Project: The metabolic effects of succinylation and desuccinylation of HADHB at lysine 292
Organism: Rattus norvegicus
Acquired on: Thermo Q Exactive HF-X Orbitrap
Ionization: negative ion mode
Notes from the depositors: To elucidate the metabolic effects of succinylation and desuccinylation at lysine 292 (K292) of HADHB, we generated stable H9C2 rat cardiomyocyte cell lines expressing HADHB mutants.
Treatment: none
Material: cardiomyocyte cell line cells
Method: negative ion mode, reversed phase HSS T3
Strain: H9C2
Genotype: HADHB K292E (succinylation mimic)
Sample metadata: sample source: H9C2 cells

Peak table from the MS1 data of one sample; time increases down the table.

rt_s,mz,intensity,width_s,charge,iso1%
419,447.1571,1.6e6,3,-,-
419,482.3056,1.6e6,16,1,39
419,457.2930,1.6e6,3,-,-
419,363.2206,1.5e6,13,-,-
419,413.2209,1.4e6,5,-,-
419,455.2397,1.3e6,5,-,-
419,286.1838,1.2e6,6,-,-
419,738.5041,1.1e6,5,-,-
419,356.2630,1.1e6,7,-,-
419,119.9748,1.0e6,4,-,-
419,551.2984,9.9e5,7,-,-
419,227.1644,9.7e5,8,-,-
419,307.1581,9.7e5,7,-,-
419,386.2720,9.6e5,4,-,-
419,83.1697,9.1e5,4,-,-
419,570.2847,8.6e5,8,-,-
419,857.5190,8.6e5,7,-,-
419,411.1499,8.3e5,7,-,-
419,361.2021,8.3e5,7,-,-
419,413.3628,8.0e5,4,-,-
419,317.1776,7.8e5,7,-,-
419,80.2793,7.7e5,4,-,-
419,552.2724,7.6e5,10,-,-
419,79.9544,7.4e5,4,-,-
419,131.9147,7.0e5,5,-,-
419,883.5307,6.8e5,10,-,-
419,84.9896,6.6e5,20,-,-
419,85.0283,6.5e5,25,-,-
419,90.0265,6.0e5,11,-,-
419,251.1104,6.0e5,10,-,-
419,118.9174,4.7e5,7,-,-
420,331.2048,3.2e6,7,1,22
420,280.9831,2.4e6,46,-,-
420,329.2684,1.7e6,6,-,-
420,435.2884,1.4e6,5,-,-
420,817.5023,1.4e6,7,-,-
420,323.1680,1.4e6,10,-,-
420,179.0341,1.3e6,11,-,-
420,418.2981,1.2e6,9,-,-
420,383.2902,1.1e6,3,-,-
420,379.2146,1.0e6,4,-,-
420,102.0186,1.0e6,10,-,-
420,339.2532,9.2e5,11,-,-
420,79.9562,8.5e5,7,-,-
420,601.0450,7.3e5,12,-,-
420,291.1973,7.2e5,6,-,-
420,465.1367,6.7e5,3,-,-
420,77.7935,6.4e5,4,-,-
420,174.0222,4.9e5,9,-,-
420,146.0451,4.6e5,8,-,-
421,372.3026,5.7e6,4,1,24
421,433.1376,4.1e6,4,1,22
421,94.9798,3.8e6,8,-,-
421,432.2776,3.7e6,6,1,37
421,235.1693,3.7e6,7,-,-
421,314.2522,3.3e6,13,-,-
421,465.2972,2.9e6,6,-,-
421,769.4996,2.4e6,8,1,65
421,466.2951,2.4e6,5,1,38
421,103.0025,2.2e6,13,-,-
421,407.2565,2.1e6,8,-,-
421,348.2197,2.0e6,8,-,-
421,528.2699,1.8e6,10,-,-
421,390.2679,1.8e6,11,-,-
421,531.2741,1.7e6,6,-,-
421,474.3597,1.6e6,10,-,-
421,360.2197,1.4e6,13,-,-
421,743.4845,1.4e6,7,-,-
421,109.9818,1.2e6,6,-,-
421,287.2227,1.1e6,12,-,-
421,865.4998,1.1e6,6,-,-
421,139.9434,1.0e6,10,-,-
421,352.8934,1.0e6,22,-,-
421,183.0120,9.8e5,10,-,-
421,77.7912,9.0e5,6,-,-
421,397.3309,8.8e5,4,-,-
421,823.5454,8.4e5,6,-,-
421,138.8889,7.4e5,10,-,-
421,835.5359,7.1e5,5,-,-
421,127.0173,6.4e5,17,-,-
421,805.5037,6.4e5,9,-,-
421,112.0030,6.1e5,8,-,-
421,157.0131,5.4e5,10,-,-
421,182.0088,5.3e5,9,-,-
421,115.9196,5.1e5,6,-,-
422,132.8993,4.5e6,10,-,-
422,243.1954,4.0e6,5,-,-
422,107.9845,3.7e6,7,-,-
422,135.9697,2.1e6,16,-,-
422,507.2730,1.8e6,10,-,-
422,115.0025,1.7e6,19,-,-
422,348.8990,1.3e6,31,-,-
422,316.9352,1.1e6,23,-,-
422,99.0077,8.9e5,25,-,-
422,372.2771,8.9e5,14,-,-
422,687.4803,8.8e5,7,1,71
422,113.0343,7.8e5,6,-,-
422,85.0032,7.3e5,4,-,-
422,137.8909,3.1e6,10,-,-
422,133.0129,1.6e6,13,-,-
422,314.9378,1.2e6,20,-,-
422,136.9632,1.2e6,11,-,-
422,333.1180,8.4e5,10,-,-
423,166.0390,5.5e6,4,-,-
423,167.0369,4.5e6,4,-,-
423,156.9435,3.2e6,16,-,-
423,225.0616,2.6e6,4,-,-
423,423.0730,1.9e6,3,1,40
423,350.8964,1.8e6,28,-,-
423,183.0039,1.6e6,55,-,-
423,205.1595,1.6e6,4,-,-
423,285.1163,1.5e6,13,-,-
423,305.1777,8.9e5,13,-,-
423,411.0377,8.8e5,12,-,-
423,333.2003,8.1e5,6,-,-
423,294.9818,7.2e5,12,-,-
423,446.3310,6.4e5,11,-,-
423,151.0057,5.2e5,3,-,-
424,129.0184,2.6e6,35,-,-
424,259.1909,1.2e6,4,-,-
424,188.9509,1.0e6,14,-,-
424,311.2586,1.0e6,8,-,-
424,301.1115,7.9e5,4,-,-
424,446.9956,6.2e5,5,-,-
424,114.9482,4.6e5,14,-,-
425,257.2111,2.1e6,5,-,-
425,413.0350,1.1e6,14,-,-
425,122.9747,6.5e5,11,-,-
425,353.2688,6.3e5,7,-,-
425,92.0242,4.9e6,5,-,-
425,157.0510,4.4e6,3,-,-
425,172.0619,4.2e6,5,-,-
425,186.0773,3.7e6,5,-,-
425,147.0667,3.2e6,5,-,-
425,118.0397,3.1e6,10,-,-
425,163.0616,2.7e6,10,-,-
425,171.0664,2.5e6,5,-,-
425,120.0554,2.5e6,8,-,-
425,134.0348,2.4e6,5,-,-
425,121.0507,2.3e6,6,-,-
425,90.0086,2.3e6,4,-,-
425,159.0660,2.1e6,5,-,-
425,124.0506,1.5e6,5,-,-
425,384.2749,1.3e6,3,-,-
425,143.0341,1.2e6,27,-,-
425,95.0239,8.2e5,8,-,-
425,179.0556,5.3e5,6,-,-
425,381.1404,4.6e5,5,-,-
425,282.9941,4.6e5,9,-,-
426,263.1646,3.9e6,5,-,-
426,509.0191,1.1e6,26,-,-
426,431.0310,9.8e5,8,-,-
426,276.1592,8.2e5,3,-,-
426,79.9564,5.9e5,11,-,-
426,764.5193,5.4e5,22,-,-
426,559.0356,4.8e5,8,-,-
427,361.1863,4.0e6,4,1,26
427,313.1422,4.0e6,4,-,-
427,337.1427,2.8e6,3,-,-
427,315.1395,2.0e6,3,-,-
427,354.2037,9.9e5,14,-,-
427,339.1387,9.9e5,3,-,-
427,160.9427,6.4e5,10,-,-
427,379.0756,6.2e5,6,-,-
427,197.0195,6.2e5,8,-,-
427,412.3253,5.7e5,4,-,-
427,357.0130,5.5e5,5,-,-
427,91.0209,4.6e5,7,-,-
428,413.1388,1.1e6,4,-,-
428,377.0792,6.6e5,11,-,-
428,406.9483,5.0e5,7,-,-
428,84.9896,4.7e5,7,-,-
428,140.9819,4.5e5,13,-,-
428,431.1504,5.4e6,14,1,35
428,321.1725,1.0e6,19,-,-
428,307.1208,6.7e5,6,-,-
428,435.2810,5.2e5,5,-,-
428,445.3516,5.2e5,3,-,-
429,343.0804,4.7e6,4,-,-
429,271.2091,2.0e6,6,1,22
429,335.2365,1.7e6,4,-,-
429,443.2937,1.3e6,14,-,-
429,489.2768,8.9e5,35,-,-
429,345.2432,8.4e5,3,-,-
429,372.9876,5.4e5,3,-,-
429,241.1803,5.0e5,14,-,-
429,744.5521,5.0e5,14,-,-
429,388.1541,4.9e5,3,-,-
429,798.5302,4.5e5,9,-,-
430,440.3431,4.8e6,5,1,36
430,297.2792,2.5e6,5,1,25
430,425.3198,1.6e6,4,-,-
430,416.2989,1.6e6,3,-,-
430,573.0868,1.1e6,5,1,42
430,411.2296,5.7e5,4,-,-
430,337.2346,4.8e5,8,-,-
430,444.3140,4.6e5,6,-,-
431,415.2924,2.7e6,4,-,-
431,760.6421,2.3e6,3,1,56
431,157.0511,2.1e6,8,-,-
